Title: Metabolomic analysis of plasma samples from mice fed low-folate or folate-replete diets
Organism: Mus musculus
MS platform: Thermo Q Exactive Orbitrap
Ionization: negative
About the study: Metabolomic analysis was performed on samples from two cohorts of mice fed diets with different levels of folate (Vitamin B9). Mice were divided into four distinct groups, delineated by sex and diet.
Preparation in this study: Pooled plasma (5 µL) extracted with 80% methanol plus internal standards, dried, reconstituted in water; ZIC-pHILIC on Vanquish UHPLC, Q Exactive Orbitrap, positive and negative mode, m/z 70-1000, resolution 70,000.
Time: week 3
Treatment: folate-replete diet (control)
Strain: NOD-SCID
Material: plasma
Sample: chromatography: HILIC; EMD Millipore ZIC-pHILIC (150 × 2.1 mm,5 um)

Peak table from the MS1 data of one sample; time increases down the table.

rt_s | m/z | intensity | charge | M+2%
708 | 486.916 | 5.0e4 | - | -
708 | 222.916 | 4.3e4 | - | -
709 | 87.009 | 2.4e5 | - | -
709 | 260.125 | 1.2e5 | - | -
709 | 407.942 | 5.4e4 | - | -
709 | 210.984 | 4.3e4 | - | -
709 | 130.999 | 3.8e4 | - | -
709 | 290.950 | 3.8e4 | - | -
709 | 307.012 | 3.2e4 | - | -
711 | 253.983 | 5.7e4 | - | -
711 | 149.002 | 4.0e4 | - | -
711 | 587.135 | 3.2e4 | - | -
712 | 146.046 | 1.3e5 | - | -
712 | 409.939 | 4.2e4 | - | -
712 | 190.036 | 3.6e4 | - | -
713 | 258.904 | 4.0e4 | - | -
713 | 274.907 | 3.6e4 | - | -
714 | 174.955 | 1.1e5 | - | -
714 | 214.940 | 5.5e4 | - | -
714 | 328.926 | 5.1e4 | - | -
714 | 438.848 | 4.0e4 | - | -
714 | 231.013 | 3.7e4 | - | -
714 | 199.959 | 3.2e4 | - | -
715 | 96.978 | 1.6e5 | - | -
715 | 188.940 | 7.0e4 | - | -
715 | 228.932 | 6.7e4 | - | -
717 | 211.098 | 3.6e4 | - | -
717 | 140.966 | 3.3e4 | - | -
718 | 232.925 | 3.3e5 | - | -
718 | 151.040 | 2.6e5 | - | -
718 | 482.940 | 8.9e4 | - | -
718 | 186.000 | 3.6e4 | - | -
719 | 78.959 | 2.4e5 | - | -
719 | 136.008 | 1.7e5 | - | -
719 | 162.961 | 1.1e5 | - | -
719 | 200.969 | 9.9e4 | - | -
719 | 156.944 | 9.0e4 | - | -
719 | 79.957 | 7.5e4 | - | -
719 | 187.025 | 7.3e4 | - | -
719 | 337.899 | 5.0e4 | - | -
719 | 250.948 | 3.8e4 | - | -
720 | 203.977 | 2.5e5 | - | -
720 | 221.952 | 1.1e5 | - | -
720 | 155.947 | 8.0e4 | - | -
720 | 112.937 | 7.2e4 | - | -
720 | 125.025 | 6.3e4 | - | -
720 | 233.925 | 5.8e4 | - | -
720 | 259.921 | 4.6e4 | - | -
720 | 261.944 | 3.2e4 | - | -
721 | 80.965 | 3.2e5 | - | -
721 | 168.982 | 1.9e5 | - | -
721 | 173.958 | 1.7e5 | - | -
721 | 390.982 | 6.9e4 | - | -
721 | 655.111 | 5.9e4 | - | -
721 | 312.009 | 4.6e4 | - | -
721 | 230.905 | 3.7e4 | - | -
722 | 313.005 | 1.6e5 | - | -
722 | 166.975 | 1.1e5 | - | -
722 | 236.024 | 7.9e4 | - | -
722 | 145.099 | 5.3e4 | - | -
722 | 370.870 | 5.0e4 | - | -
722 | 244.953 | 4.9e4 | - | -
722 | 322.931 | 4.8e4 | - | -
722 | 259.013 | 3.7e4 | - | -
724 | 308.073 | 2.2e5 | 2 | -
724 | 292.892 | 1.2e5 | - | -
724 | 208.935 | 9.0e4 | - | -
724 | 614.152 | 8.4e4 | 1 | 53
724 | 633.130 | 7.9e4 | - | -
724 | 406.903 | 7.8e4 | - | -
724 | 140.072 | 5.1e4 | - | -
724 | 677.094 | 4.2e4 | - | -
724 | 207.993 | 3.6e4 | - | -
724 | 156.955 | 3.5e4 | - | -
725 | 639.138 | 1.4e5 | 1 | -
725 | 305.069 | 1.1e5 | 2 | -
725 | 257.925 | 5.9e4 | - | -
725 | 661.120 | 5.8e4 | - | -
725 | 282.008 | 4.9e4 | - | -
725 | 683.102 | 3.8e4 | - | -
726 | 121.030 | 2.6e5 | - | -
726 | 336.899 | 1.8e5 | - | -
726 | 204.914 | 5.3e4 | - | -
726 | 320.896 | 5.0e4 | - | -
728 | 134.973 | 6.5e4 | - | -
728 | 220.937 | 5.9e4 | - | -
728 | 189.041 | 4.6e4 | - | -
728 | 138.988 | 4.5e4 | - | -
730 | 258.921 | 2.2e5 | - | -
730 | 262.954 | 1.5e5 | - | -
730 | 290.947 | 1.0e5 | - | -
730 | 554.125 | 7.5e4 | - | -
730 | 122.968 | 7.3e4 | - | -
730 | 197.958 | 6.2e4 | - | -
730 | 206.047 | 5.9e4 | - | -
730 | 280.903 | 5.9e4 | - | -
730 | 358.880 | 5.3e4 | - | -
730 | 215.057 | 4.4e4 | - | -
730 | 192.962 | 3.9e4 | - | -
731 | 340.932 | 3.2e5 | 1 | -
731 | 287.954 | 3.2e5 | - | -
731 | 270.939 | 2.1e5 | - | -
731 | 198.955 | 2.0e5 | - | -
731 | 289.949 | 1.4e5 | 1 | -
731 | 348.917 | 1.3e5 | 1 | -
731 | 365.932 | 9.6e4 | - | -
731 | 194.940 | 9.6e4 | - | -
731 | 418.909 | 8.9e4 | 1 | -
731 | 298.914 | 7.8e4 | - | -
731 | 276.932 | 7.5e4 | - | -
731 | 269.943 | 6.3e4 | - | -
731 | 140.979 | 5.6e4 | - | -
731 | 180.959 | 4.3e4 | - | -
731 | 426.894 | 3.6e4 | - | -
731 | 443.908 | 3.4e4 | - | -
732 | 209.976 | 1.0e5 | - | -
732 | 444.905 | 9.5e4 | 1 | -
732 | 335.903 | 5.2e4 | - | -
732 | 373.039 | 5.1e4 | - | -
732 | 229.047 | 3.6e4 | - | -
733 | 247.058 | 5.7e4 | - | -
733 | 217.036 | 5.4e4 | - | -
733 | 198.992 | 3.4e4 | - | -
734 | 330.893 | 3.3e5 | - | -
734 | 372.972 | 2.8e5 | 1 | -
734 | 216.919 | 1.2e5 | - | -
734 | 426.881 | 1.1e5 | - | -
734 | 408.870 | 6.8e4 | - | -
734 | 238.901 | 6.7e4 | - | -
734 | 236.912 | 6.6e4 | - | -
734 | 229.003 | 6.1e4 | - | -
734 | 200.987 | 5.5e4 | - | -
734 | 286.004 | 4.4e4 | - | -
734 | 332.890 | 3.7e4 | - | -
736 | 218.945 | 2.3e5 | - | -
736 | 238.892 | 1.8e5 | - | -
736 | 254.912 | 1.8e5 | - | -
736 | 253.915 | 1.8e5 | - | -
736 | 158.935 | 1.4e5 | - | -
736 | 260.874 | 1.0e5 | - | -
736 | 356.889 | 9.5e4 | - | -
736 | 374.900 | 8.4e4 | - | -
736 | 336.869 | 7.6e4 | - | -
736 | 278.912 | 7.2e4 | - | -
736 | 136.940 | 6.2e4 | - | -
736 | 224.907 | 5.5e4 | - | -
736 | 254.866 | 4.2e4 | - | -
737 | 134.916 | 9.3e4 | - | -
737 | 358.841 | 6.7e4 | - | -
737 | 414.837 | 5.1e4 | - | -
738 | 456.809 | 3.1e5 | - | -
738 | 121.030 | 2.9e5 | - | -
738 | 176.934 | 1.9e5 | - | -
738 | 175.937 | 1.4e5 | - | -
738 | 576.759 | 1.0e5 | - | -
738 | 472.783 | 8.4e4 | - | -
738 | 196.886 | 5.8e4 | - | -
738 | 232.875 | 5.3e4 | - | -
738 | 354.830 | 4.9e4 | - | -
738 | 332.838 | 4.2e4 | - | -
738 | 494.803 | 3.8e4 | - | -
739 | 96.935 | 1.2e5 | - | -
739 | 96.977 | 1.1e5 | - | -
739 | 156.927 | 8.1e4 | - | -
739 | 96.954 | 7.0e4 | - | -
739 | 570.742 | 6.5e4 | - | -
739 | 96.934 | 5.0e4 | - | -
739 | 358.869 | 4.7e4 | - | -
739 | 330.852 | 4.3e4 | - | -
739 | 169.124 | 3.5e4 | - | -
739 | 144.046 | 3.3e4 | - | -
740 | 129.020 | 3.7e5 | - | -
740 | 232.884 | 3.0e5 | - | -
740 | 352.834 | 1.5e5 | - | -
740 | 450.791 | 1.3e5 | - | -
740 | 254.904 | 1.1e5 | - | -
740 | 79.957 | 1.1e5 | - | -
740 | 280.891 | 9.1e4 | - | -
740 | 152.918 | 8.8e4 | - | -
740 | 434.827 | 8.7e4 | - | -
740 | 458.804 | 4.7e4 | - | -
741 | 97.960 | 3.3e5 | - | -
741 | 330.843 | 2.9e5 | - | -
741 | 314.877 | 2.2e5 | - | -
741 | 308.049 | 2.1e5 | - | -
741 | 292.895 | 1.5e5 | - | -
741 | 276.877 | 1.4e5 | - | -
741 | 338.855 | 1.2e5 | - | -
741 | 294.887 | 1.0e5 | - | -
741 | 238.880 | 9.0e4 | - | -
741 | 218.914 | 8.2e4 | - | -
741 | 396.826 | 7.7e4 | - | -
741 | 315.866 | 6.6e4 | - | -
741 | 259.840 | 5.6e4 | - | -
741 | 256.891 | 5.5e4 | - | -
741 | 237.884 | 5.1e4 | - | -
741 | 525.965 | 4.7e4 | - | -
741 | 356.834 | 3.6e4 | - | -
743 | 406.016 | 1.2e5 | - | -
743 | 414.821 | 6.5e4 | - | -
743 | 198.928 | 6.0e4 | - | -
743 | 120.938 | 5.2e4 | - | -
743 | 547.946 | 4.9e4 | - | -
743 | 312.882 | 3.3e4 | - | -
744 | 125.900 | 1.5e5 | - | -
744 | 412.843 | 4.6e4 | - | -
744 | 178.913 | 3.9e4 | - | -
745 | 138.971 | 2.6e5 | - | -
745 | 316.862 | 9.6e4 | - | -
745 | 217.909 | 8.6e4 | - | -
745 | 136.940 | 8.2e4 | - | -
745 | 554.764 | 7.6e4 | - | -
745 | 216.898 | 7.3e4 | - | -
745 | 127.052 | 3.6e4 | - | -
745 | 534.786 | 3.4e4 | - | -
746 | 123.902 | 3.8e5 | - | -
746 | 191.009 | 2.1e5 | - | -
746 | 434.814 | 2.0e5 | 1 | 22
746 | 296.974 | 1.4e5 | - | -
746 | 427.998 | 7.1e4 | - | -
746 | 296.922 | 3.4e4 | - | -
747 | 390.037 | 2.0e5 | - | -
747 | 238.892 | 1.3e5 | - | -
747 | 312.933 | 1.2e5 | - | -
747 | 408.924 | 6.5e4 | - | -
747 | 190.947 | 6.1e4 | - | -
747 | 169.000 | 6.0e4 | - | -
747 | 358.956 | 4.8e4 | - | -
747 | 217.948 | 4.5e4 | - | -
748 | 191.090 | 1.4e5 | - | -
748 | 310.957 | 7.9e4 | - | -
748 | 206.946 | 6.3e4 | - | -
748 | 336.870 | 5.1e4 | - | -
748 | 260.874 | 4.9e4 | - | -
748 | 186.115 | 4.0e4 | - | -
748 | 130.999 | 4.0e4 | - | -
750 | 310.970 | 3.3e5 | - | -
750 | 231.000 | 2.4e5 | 1 | -
750 | 126.989 | 1.4e5 | - | -
750 | 158.935 | 1.1e5 | - | -
750 | 432.938 | 1.1e5 | - | -
750 | 196.867 | 9.7e4 | - | -
750 | 430.919 | 7.7e4 | - | -
750 | 332.939 | 7.6e4 | - | -
750 | 405.017 | 4.6e4 | - | -
751 | 212.990 | 3.7e5 | 1 | 13
751 | 147.030 | 3.3e5 | - | -
751 | 449.953 | 1.9e5 | - | -
751 | 96.978 | 1.6e5 | - | -
751 | 217.017 | 1.1e5 | - | -
751 | 252.982 | 9.3e4 | - | -
751 | 216.919 | 7.0e4 | - | -
751 | 528.926 | 6.2e4 | - | -
751 | 250.987 | 6.0e4 | - | -
751 | 288.919 | 4.6e4 | - | -
751 | 290.916 | 3.6e4 | - | -
752 | 213.002 | 2.1e5 | - | -
752 | 189.125 | 1.7e5 | - | -
752 | 234.984 | 1.3e5 | - | -
752 | 332.951 | 1.2e5 | - | -
752 | 246.978 | 9.8e4 | - | -
752 | 405.029 | 9.3e4 | - | -
752 | 332.961 | 6.1e4 | - | -
752 | 169.012 | 3.7e4 | - | -
752 | 216.020 | 3.7e4 | - | -
753 | 310.979 | 5.7e4 | - | -
753 | 228.976 | 5.4e4 | - | -
754 | 190.948 | 8.3e4 | - | -
754 | 191.050 | 5.2e4 | - | -
754 | 190.990 | 4.6e4 | - | -
754 | 273.014 | 3.8e4 | - | -
754 | 216.831 | 3.6e4 | - | -
756 | 238.901 | 4.4e4 | - | -
756 | 221.119 | 3.5e4 | - | -
756 | 156.067 | 3.4e4 | - | -
757 | 205.036 | 1.1e5 | - | -
757 | 157.014 | 9.9e4 | - | -
757 | 190.995 | 3.8e4 | - | -
757 | 211.107 | 3.5e4 | - | -
758 | 134.865 | 1.2e5 | - | -
758 | 136.863 | 4.8e4 | - | -
758 | 251.032 | 4.6e4 | - | -
759 | 191.030 | 2.8e5 | - | -
759 | 125.900 | 1.5e5 | - | -
759 | 194.869 | 9.9e4 | - | -
759 | 285.155 | 8.8e4 | - | -
759 | 173.046 | 3.8e4 | - | -
760 | 305.048 | 1.3e5 | - | -
760 | 236.912 | 5.5e4 | - | -
761 | 168.051 | 7.0e4 | - | -
761 | 216.981 | 5.4e4 | - | -
761 | 308.058 | 4.9e4 | - | -
761 | 216.929 | 3.3e4 | - | -
763 | 139.007 | 1.3e5 | - | -
763 | 78.959 | 9.8e4 | - | -
763 | 251.042 | 4.1e4 | - | -
764 | 132.868 | 1.7e5 | - | -
764 | 270.926 | 4.2e4 | - | -
765 | 260.910 | 3.5e4 | - | -
766 | 96.970 | 3.8e5 | - | -
766 | 174.947 | 1.7e5 | - | -
766 | 234.914 | 8.6e4 | - | -
767 | 336.899 | 2.0e5 | 1 | 13
767 | 252.925 | 6.8e4 | - | -
767 | 396.866 | 5.1e4 | - | -
770 | 163.113 | 9.2e4 | 1 | -
771 | 125.900 | 1.5e5 | - | -
771 | 114.936 | 7.3e4 | - | -
771 | 158.944 | 6.0e4 | - | -
772 | 154.999 | 1.4e5 | - | -
773 | 191.013 | 1.6e5 | - | -
774 | 198.955 | 1.8e5 | - | -
774 | 117.020 | 1.4e5 | - | -
774 | 159.114 | 8.3e4 | - | -
774 | 140.072 | 5.1e4 | - | -
774 | 169.088 | 3.6e4 | - | -
776 | 197.958 | 5.2e4 | - | -
777 | 288.950 | 3.4e4 | - | -
778 | 154.063 | 7.9e4 | - | -
778 | 335.903 | 5.5e4 | - | -
778 | 118.952 | 4.6e4 | - | -
778 | 136.992 | 3.2e4 | - | -
779 | 170.997 | 2.6e5 | - | -
779 | 121.030 | 2.5e5 | - | -
779 | 139.007 | 2.4e5 | - | -
779 | 233.925 | 1.1e5 | - | -
779 | 133.015 | 8.3e4 | - | -
779 | 358.881 | 7.6e4 | - | -
779 | 265.148 | 4.2e4 | - | -
779 | 484.880 | 3.7e4 | - | -
780 | 258.921 | 2.5e5 | - | -
780 | 174.955 | 1.9e5 | - | -
780 | 154.966 | 1.0e5 | - | -
780 | 312.892 | 4.6e4 | - | -
780 | 312.012 | 4.1e4 | - | -
780 | 474.843 | 4.0e4 | - | -
780 | 313.931 | 3.9e4 | - | -
782 | 286.913 | 7.7e4 | - | -
782 | 259.921 | 4.6e4 | - | -
782 | 201.077 | 3.3e4 | - | -
783 | 467.142 | 4.1e4 | - | -
783 | 380.863 | 3.7e4 | - | -
784 | 310.903 | 1.7e5 | - | -
784 | 194.906 | 1.4e5 | - | -
784 | 208.935 | 1.2e5 | - | -
784 | 370.870 | 6.6e4 | 1 | -
784 | 293.891 | 5.6e4 | - | -
784 | 411.091 | 4.4e4 | - | -
784 | 294.889 | 3.7e4 | - | -
785 | 292.892 | 2.7e5 | - | -
785 | 234.922 | 7.2e4 | - | -
785 | 210.932 | 5.4e4 | - | -
785 | 156.955 | 5.4e4 | - | -
785 | 281.053 | 4.6e4 | - | -
785 | 311.902 | 3.8e4 | - | -
785 | 272.883 | 3.7e4 | - | -
786 | 254.920 | 3.3e4 | - | -
788 | 91.022 | 3.5e5 | - | -
788 | 134.973 | 8.4e4 | - | -
789 | 173.958 | 3.0e5 | 1 | -
789 | 155.947 | 1.3e5 | - | -
789 | 228.932 | 1.0e5 | - | -
789 | 224.916 | 5.6e4 | - | -
789 | 134.961 | 4.1e4 | - | -
789 | 398.874 | 3.4e4 | - | -
790 | 156.944 | 1.4e5 | - | -
790 | 194.940 | 1.2e5 | - | -
790 | 320.896 | 6.6e4 | - | -
791 | 180.958 | 5.8e4 | - | -
793 | 239.141 | 8.3e4 | - | -
793 | 246.930 | 3.3e4 | - | -
795 | 125.900 | 1.5e5 | - | -
795 | 262.908 | 3.3e4 | - | -
796 | 140.966 | 3.9e4 | - | -
797 | 121.030 | 2.4e5 | - | -
797 | 244.906 | 4.7e4 | - | -
799 | 222.915 | 6.4e4 | - | -
799 | 206.950 | 4.8e4 | - | -
804 | 238.871 | 4.8e4 | - | -
804 | 408.016 | 3.2e4 | - | -
805 | 240.871 | 7.6e4 | - | -
805 | 237.872 | 5.1e4 | - | -
805 | 234.873 | 4.5e4 | - | -
805 | 242.873 | 3.4e4 | - | -
805 | 239.872 | 3.3e4 | - | -
807 | 91.022 | 3.9e5 | - | -
807 | 386.034 | 2.1e5 | 1 | 9
807 | 389.038 | 5.2e4 | - | -
810 | 121.030 | 2.6e5 | - | -
810 | 287.039 | 5.1e4 | - | -
811 | 293.176 | 3.4e5 | - | -
812 | 356.187 | 5.2e4 | - | -
813 | 291.056 | 1.2e5 | - | -
813 | 203.089 | 1.0e5 | 1 | -
813 | 269.073 | 5.7e4 | - | -
813 | 238.128 | 5.0e4 | - | -
814 | 185.091 | 2.9e5 | - | -
814 | 265.057 | 2.0e5 | 1 | -
814 | 419.151 | 6.6e4 | - | -
814 | 141.067 | 4.2e4 | - | -
